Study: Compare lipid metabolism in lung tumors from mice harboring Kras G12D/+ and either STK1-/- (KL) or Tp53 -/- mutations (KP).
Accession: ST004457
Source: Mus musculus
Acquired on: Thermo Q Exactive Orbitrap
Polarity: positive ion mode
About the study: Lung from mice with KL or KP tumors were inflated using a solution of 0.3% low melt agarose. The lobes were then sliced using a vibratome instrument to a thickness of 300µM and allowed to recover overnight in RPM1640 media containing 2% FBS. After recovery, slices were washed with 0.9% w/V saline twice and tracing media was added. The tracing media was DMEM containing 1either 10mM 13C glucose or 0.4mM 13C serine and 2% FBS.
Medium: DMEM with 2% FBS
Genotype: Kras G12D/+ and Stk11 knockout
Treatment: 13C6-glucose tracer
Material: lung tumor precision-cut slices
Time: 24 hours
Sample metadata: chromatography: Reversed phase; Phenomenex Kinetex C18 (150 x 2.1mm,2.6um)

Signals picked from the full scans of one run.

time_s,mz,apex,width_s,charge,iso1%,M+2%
781,928.832,2.2e6,24,-,-,-
781,820.651,1.3e6,8,-,-,-
782,870.754,1.1e7,15,1,61,-
782,848.652,3.1e6,9,1,59,-
782,889.651,2.1e6,6,-,-,-
782,925.726,2.1e6,12,-,-,-
782,847.604,1.2e6,5,-,-,-
782,640.529,1.1e6,5,-,-,-
782,776.616,8.4e6,15,1,50,18
782,812.543,2.2e6,22,-,-,-
782,891.784,1.6e6,12,-,-,-
782,878.720,1.0e6,13,-,-,-
783,748.585,1.4e6,15,-,-,-
783,829.679,1.1e6,8,-,-,-
783,531.462,1.0e6,12,-,-,-
783,758.221,5.9e6,5,1,65,46
783,655.469,3.3e6,5,1,41,-
783,790.559,2.9e6,27,1,53,-
783,694.598,2.1e6,7,1,56,-
783,931.842,1.8e6,21,1,65,44
783,647.543,1.0e6,4,-,-,-
784,642.505,1.1e7,5,1,44,-
784,791.695,8.8e6,19,-,-,-
784,704.559,6.2e6,6,1,48,-
784,647.583,2.8e6,6,1,48,-
784,649.590,2.5e6,5,1,50,58
784,645.577,2.3e6,5,-,-,-
784,644.574,2.0e6,5,-,-,-
784,756.591,1.9e6,6,-,-,-
784,643.570,1.8e6,6,-,-,-
784,646.580,1.7e6,5,-,-,-
784,642.566,1.5e6,6,-,-,-
784,752.676,1.0e6,16,-,-,-
784,878.684,9.2e5,4,-,-,-
784,822.600,1.1e7,6,1,57,18
784,689.644,1.8e6,6,1,51,-
784,557.492,1.4e6,6,-,-,-
784,1048.757,1.3e6,7,1,72,-
785,592.530,8.2e6,5,1,42,11
785,839.690,3.1e6,7,-,-,-
785,597.485,1.6e6,4,-,-,-
785,912.838,1.1e6,24,-,-,-
785,572.525,6.1e6,5,1,32,-
785,764.676,5.7e6,10,-,-,-
785,798.637,5.1e6,10,-,-,-
785,780.625,2.4e6,6,1,53,-
785,867.657,2.3e6,10,1,43,41
785,658.480,1.6e6,5,-,-,-
785,756.639,1.1e6,6,1,77,-
785,699.553,1.1e6,5,-,-,-
785,788.543,9.5e5,9,-,-,-
786,666.579,5.4e6,5,1,42,-
786,689.511,4.7e6,5,1,56,15
786,782.596,4.5e6,4,1,38,-
786,821.651,2.4e6,10,-,-,-
786,756.552,2.2e6,19,1,53,-
786,954.848,1.8e6,18,-,-,-
786,948.734,1.7e6,5,1,59,-
786,929.835,1.4e6,22,-,-,-
786,902.759,1.3e6,16,1,76,-
786,548.524,1.2e6,4,-,-,-
786,762.528,1.2e6,24,-,-,-
786,740.590,1.2e6,8,-,-,-
786,709.548,1.1e6,12,-,-,-
786,758.647,1.0e6,13,-,-,-
786,793.593,9.7e5,15,-,-,-
787,625.590,1.1e7,6,-,-,-
787,822.636,1.1e7,8,1,54,-
787,596.524,9.8e6,5,1,32,6
787,642.545,7.8e6,5,1,56,7
787,540.497,6.7e6,5,1,30,-
787,667.529,6.2e6,5,1,48,14
787,588.547,5.4e6,5,1,58,-
787,619.570,4.7e6,5,-,-,-
787,692.521,3.7e6,5,1,44,-
787,798.601,3.1e6,9,1,57,-
787,649.518,2.7e6,6,1,56,-
787,618.566,2.6e6,5,-,-,-
787,1193.824,1.5e6,5,1,77,-
787,845.664,1.2e6,7,1,53,-
787,664.587,1.0e6,4,-,-,-
787,623.583,1.1e7,5,1,48,-
787,621.577,9.6e6,5,1,54,-
787,586.540,5.1e6,5,1,46,-
787,590.553,4.9e6,5,1,40,-
787,620.573,4.1e6,5,-,-,-
787,670.539,4.0e6,5,1,45,-
787,631.469,3.6e6,5,1,42,-
787,592.560,3.3e6,5,1,31,-
787,842.654,2.9e6,10,-,-,-
787,634.480,2.7e6,4,1,35,-
787,652.527,1.7e6,5,-,-,-
787,585.538,1.6e6,6,-,-,-
787,697.607,1.3e6,8,1,53,-
787,628.601,1.2e6,6,-,-,-
787,860.805,1.2e6,20,-,-,-
787,754.536,1.0e6,20,-,-,-
787,628.538,1.0e6,3,-,-,-
787,627.534,9.5e5,6,-,-,-
788,617.562,2.5e6,5,-,-,-
788,765.679,2.5e6,12,1,33,-
788,629.604,1.9e6,5,-,-,-
788,739.587,1.8e6,8,-,-,-
788,706.575,1.3e6,6,-,-,-
788,1122.773,4.5e6,5,1,67,27
788,582.526,1.5e6,5,-,-,-
788,864.837,1.0e6,20,-,-,-
788,1341.897,9.6e5,6,1,82,-
789,841.651,7.2e6,10,-,-,-
789,835.666,6.8e6,7,-,-,-
789,818.700,5.9e6,6,-,-,-
789,1278.352,1.8e6,10,-,-,-
789,584.533,1.8e6,4,-,-,-
789,583.530,1.5e6,5,-,-,-
789,844.661,1.5e6,8,-,-,-
789,533.492,1.3e6,8,-,-,-
789,926.799,1.1e6,13,-,-,-
789,819.704,5.8e6,6,1,44,63
789,750.627,5.0e6,8,-,-,-
789,828.733,2.0e6,6,-,-,-
790,1277.353,1.7e6,10,-,-,-
790,770.603,1.7e6,8,1,51,-
790,1279.351,1.5e6,10,1,67,-
791,802.632,7.2e6,9,1,49,-
791,914.663,4.8e6,6,1,57,18
791,825.723,4.6e6,6,1,53,99
791,823.717,4.1e6,7,1,63,-
791,836.669,4.0e6,6,-,-,-
791,843.657,2.7e6,10,-,-,-
791,829.737,2.7e6,6,1,38,48
791,872.616,2.2e6,6,1,49,-
791,802.572,1.8e6,5,1,54,-
791,675.606,1.2e6,4,-,-,-
791,917.673,1.1e6,4,-,-,-
791,986.790,1.1e6,5,-,-,-
791,992.759,1.0e6,7,-,-,-
791,788.544,9.3e5,6,-,-,-
791,772.621,7.1e6,6,1,45,-
791,668.521,4.1e6,5,1,42,-
791,751.630,2.4e6,7,-,-,-
791,1000.758,1.5e6,6,1,56,-
791,975.754,1.3e6,5,-,-,-
791,681.484,1.1e6,5,-,-,-
791,911.824,9.1e5,9,-,-,-
792,625.519,7.6e6,6,1,50,-
792,825.683,6.9e6,7,1,60,19
792,665.511,6.2e6,5,1,42,-
792,628.528,5.3e6,5,1,47,-
792,865.768,3.9e6,10,1,33,-
792,806.606,2.7e6,6,-,-,-
792,1276.353,1.7e6,10,-,-,-
792,836.543,1.5e6,22,-,-,-
792,957.860,1.2e6,20,1,61,-
792,960.734,3.2e6,5,1,63,20
792,620.597,1.8e6,5,1,55,-
792,614.570,1.1e6,4,-,-,-
793,1098.773,1.9e6,5,1,72,28
793,826.658,8.8e6,7,1,37,14
793,710.571,4.8e6,7,1,50,19
793,713.581,4.1e6,6,1,53,27
793,698.254,3.4e6,5,1,51,36
793,666.545,1.7e6,5,-,-,-
793,955.852,1.3e6,17,1,63,-
793,916.796,1.2e6,16,-,-,-
793,813.547,1.1e6,25,-,-,-
793,972.770,1.1e6,7,-,-,-
794,664.623,6.2e6,5,1,43,10
794,864.764,5.6e6,9,-,-,-
794,1136.802,2.3e6,5,1,91,27
794,951.803,2.2e6,9,-,-,-
794,984.894,1.1e6,13,1,76,-
794,861.807,9.3e5,16,-,-,-
794,848.615,7.6e6,6,1,61,21
794,641.511,5.7e6,5,1,54,-
794,563.503,5.5e6,5,1,41,-
794,598.540,4.9e6,6,1,40,-
794,566.513,3.4e6,4,1,37,-
794,766.655,3.2e6,4,1,49,-
794,904.735,3.2e6,6,1,53,19
794,846.636,3.2e6,7,1,49,-
794,775.668,2.7e6,5,-,-,-
794,776.643,2.4e6,6,1,38,-
794,722.680,1.8e6,10,-,-,-
794,901.726,1.8e6,8,1,52,-
794,613.519,1.5e6,5,1,56,-
794,806.646,1.2e6,4,-,-,-
794,608.527,1.0e6,5,-,-,-
794,920.709,1.0e6,7,1,63,-
795,890.663,9.2e6,5,1,59,21
795,619.529,7.5e6,5,1,32,10
795,732.591,4.9e6,5,1,44,-
795,1074.773,3.9e6,5,1,65,31
795,622.539,3.6e6,5,1,42,-
795,902.790,3.0e6,8,-,-,-
795,877.786,2.7e6,9,1,25,-
795,893.673,2.5e6,5,1,52,37
795,644.521,2.3e6,4,1,40,-
795,772.675,2.2e6,5,1,55,43
795,632.597,1.0e6,4,-,-,-
795,996.801,1.0e6,14,1,86,-
